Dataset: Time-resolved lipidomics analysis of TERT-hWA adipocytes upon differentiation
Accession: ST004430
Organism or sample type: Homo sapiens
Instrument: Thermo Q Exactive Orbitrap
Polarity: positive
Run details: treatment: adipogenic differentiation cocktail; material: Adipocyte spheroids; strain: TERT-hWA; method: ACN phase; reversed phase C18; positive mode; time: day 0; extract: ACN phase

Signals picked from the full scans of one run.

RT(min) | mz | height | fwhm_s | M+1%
34.06 | 342.9633 | 1.3e4 | 79 | -
34.06 | 370.8188 | 1.3e4 | 63 | -
34.06 | 582.7433 | 1.2e4 | 63 | -
34.06 | 428.7784 | 1.0e4 | 82 | -
34.11 | 550.7878 | 1.1e4 | 82 | -
34.11 | 325.8970 | 1.0e4 | 87 | -
34.11 | 476.3078 | 9.9e3 | 85 | -
34.11 | 345.8610 | 9.2e3 | 22 | -
34.15 | 296.8746 | 1.1e4 | 65 | -
34.15 | 354.9366 | 9.5e3 | 27 | -
34.20 | 414.7754 | 9.3e3 | 30 | -
34.20 | 296.8644 | 8.9e3 | 49 | -
34.25 | 298.2019 | 1.3e4 | 76 | -
34.25 | 514.7552 | 1.1e4 | 36 | -
34.29 | 265.1438 | 1.1e4 | 60 | -
34.29 | 504.7463 | 1.0e4 | 60 | -
34.29 | 363.8702 | 1.0e4 | 46 | -
34.29 | 338.2180 | 9.6e3 | 52 | -
34.29 | 328.1510 | 8.5e3 | 46 | -
34.34 | 564.8137 | 9.5e3 | 19 | -
34.38 | 433.8200 | 1.1e4 | 65 | -
34.38 | 304.3003 | 9.8e3 | 27 | -
34.43 | 256.0625 | 1.2e4 | 30 | -
34.43 | 429.7937 | 8.0e3 | 14 | -
34.47 | 368.2648 | 9.1e3 | 24 | -
34.57 | 317.1154 | 1.0e4 | 24 | -
34.57 | 369.3117 | 8.5e3 | 30 | -
34.61 | 348.2025 | 1.2e4 | 98 | -
34.65 | 511.7797 | 9.3e3 | 22 | -
34.70 | 337.3146 | 1.0e4 | 22 | -
34.79 | 256.0874 | 1.0e4 | 49 | -
